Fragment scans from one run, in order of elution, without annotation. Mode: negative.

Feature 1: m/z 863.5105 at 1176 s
top, >50%: 60.9992 61.0021 191.8068 213.0139 220.8064 302.2380

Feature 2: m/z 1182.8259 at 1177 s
top, >50%: 217.0282 | high, 15-50%: 92.9103 196.9788 197.1286 338.1330 362.2671 403.1802

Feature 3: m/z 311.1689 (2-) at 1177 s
top, >50%: 311.1687 | mid, 4-15%: 136.9095 183.0115 214.9080 214.9344 290.9856 | low, <4%: 52.7961 60.9584 169.1974 174.9551 247.2036 276.6359 300.6100

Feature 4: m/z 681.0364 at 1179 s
top, >50%: 61.0026 | high, 15-50%: 69.0834 73.9908 81.9337 105.0832 124.8969 183.8535 681.0290

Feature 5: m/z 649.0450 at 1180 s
top, >50%: 649.0425 | high, 15-50%: 61.0024 274.7405 435.0220 466.2291 517.9633 547.4292 | mid, 4-15%: 60.9974 65.9116

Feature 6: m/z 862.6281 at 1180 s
top, >50%: 61.0032 63.9533 | high, 15-50%: 89.9016 128.1627 213.0130 271.7430 284.9458 515.2684 703.7806

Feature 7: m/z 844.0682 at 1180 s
top, >50%: 215.2913 | high, 15-50%: 59.3782 60.8792 60.8824 66.6162 71.2191 215.2658 302.1965 553.4638

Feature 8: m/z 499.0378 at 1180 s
top, >50%: 215.2639 453.0329 | high, 15-50%: 248.9611 309.9770

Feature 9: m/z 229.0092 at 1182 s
top, >50%: 229.0091

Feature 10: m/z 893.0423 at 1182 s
top, >50%: 69.0640 77.8914 155.8475 181.8762 568.7090

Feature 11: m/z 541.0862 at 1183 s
top, >50%: 213.0136 497.0954 | high, 15-50%: 126.9476 502.1015 | mid, 4-15%: 429.7584

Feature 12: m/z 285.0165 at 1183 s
top, >50%: 257.0219 | high, 15-50%: 218.9229 264.9894 | mid, 4-15%: 148.0357 178.9922 218.9435 244.9833

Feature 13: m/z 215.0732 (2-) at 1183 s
top, >50%: 122.8933 125.8726 166.9919 186.8970 194.9872 218.9212 | high, 15-50%: 56.3555 57.4663 57.6628 67.6343 99.1355 148.7461 157.8626

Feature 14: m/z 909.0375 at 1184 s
top, >50%: 92.5465 131.4462 201.7221 302.1921 412.5308 775.3317 872.3367

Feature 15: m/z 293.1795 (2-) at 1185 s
top, >50%: 96.9590 293.1793 | mid, 4-15%: 215.6488 215.6747 | low, <4%: 52.2467 56.9481 60.8305 63.5038 76.1507 92.9945 130.3401 153.9532 185.2301 193.1571 229.0293 252.9897 253.5993

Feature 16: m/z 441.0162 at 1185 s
top, >50%: 441.0157 | mid, 4-15%: 96.9591 306.8771

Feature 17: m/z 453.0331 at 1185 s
top, >50%: 453.0338 | high, 15-50%: 143.0108 213.0153 | mid, 4-15%: 71.0666 101.0077 405.8421

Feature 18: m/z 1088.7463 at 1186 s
top, >50%: 143.1183 155.0816 197.1291 | high, 15-50%: 141.8645 186.1237 430.0359

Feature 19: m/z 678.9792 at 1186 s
top, >50%: 166.9922 | high, 15-50%: 60.9996 61.0030 135.9886 302.2428 453.4204

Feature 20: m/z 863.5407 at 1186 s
top, >50%: 60.9983 61.0012 213.0138 | high, 15-50%: 104.9534 229.8707 797.1262

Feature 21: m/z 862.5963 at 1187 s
top, >50%: 61.0009 213.0143 | high, 15-50%: 72.0800 309.9858 424.1126

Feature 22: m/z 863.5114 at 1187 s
top, >50%: 61.0005 213.0134 603.4737 703.6237 | high, 15-50%: 86.8808 135.0794 192.0682 273.9088 770.2990

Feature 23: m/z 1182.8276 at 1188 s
top, >50%: 217.0228 | high, 15-50%: 101.9255 225.8534 1036.2324

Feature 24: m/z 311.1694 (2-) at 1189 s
top, >50%: 311.1691 | high, 15-50%: 214.9193 | mid, 4-15%: 183.0116 290.9869 | low, <4%: 60.9562 60.9594 90.4690 136.9093 184.0195 213.8593

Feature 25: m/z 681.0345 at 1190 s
top, >50%: 61.0009 104.8589 144.8633 220.2334 262.7053 302.1918 409.4408 466.4378 681.0405

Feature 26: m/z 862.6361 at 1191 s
top, >50%: 61.0021 213.0147 625.1565 | high, 15-50%: 61.0049 73.8965 429.4890 479.8728

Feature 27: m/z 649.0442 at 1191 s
top, >50%: 649.0482 | high, 15-50%: 60.9992 100.0141 105.0634 435.0202 | mid, 4-15%: 50.9643

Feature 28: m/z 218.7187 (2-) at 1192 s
top, >50%: 170.9867 190.9889 198.9823 | high, 15-50%: 60.6539 62.0532 78.7584 114.3059 132.9903 154.9424 193.8074

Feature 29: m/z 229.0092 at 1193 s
top, >50%: 229.0091

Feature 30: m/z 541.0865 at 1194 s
top, >50%: 213.0141 215.0487 215.0778 497.0966 | high, 15-50%: 60.9172 151.1870 302.1920 | mid, 4-15%: 58.9767 103.8549 321.7239

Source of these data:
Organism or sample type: Mus musculus
MS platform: Thermo Q Exactive HF-X Orbitrap
Study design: Mice carrying the p53 K316P mutation, which shifts p53 toward the cytoplasm, show higher liver lipid levels. Liver lipidomics compared four wild type and four K316P mutant mice to probe the mechanism.
Genotype: wild type
Extract: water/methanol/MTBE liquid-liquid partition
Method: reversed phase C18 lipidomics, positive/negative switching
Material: liver
Strain: C57BL/6J
Dataset: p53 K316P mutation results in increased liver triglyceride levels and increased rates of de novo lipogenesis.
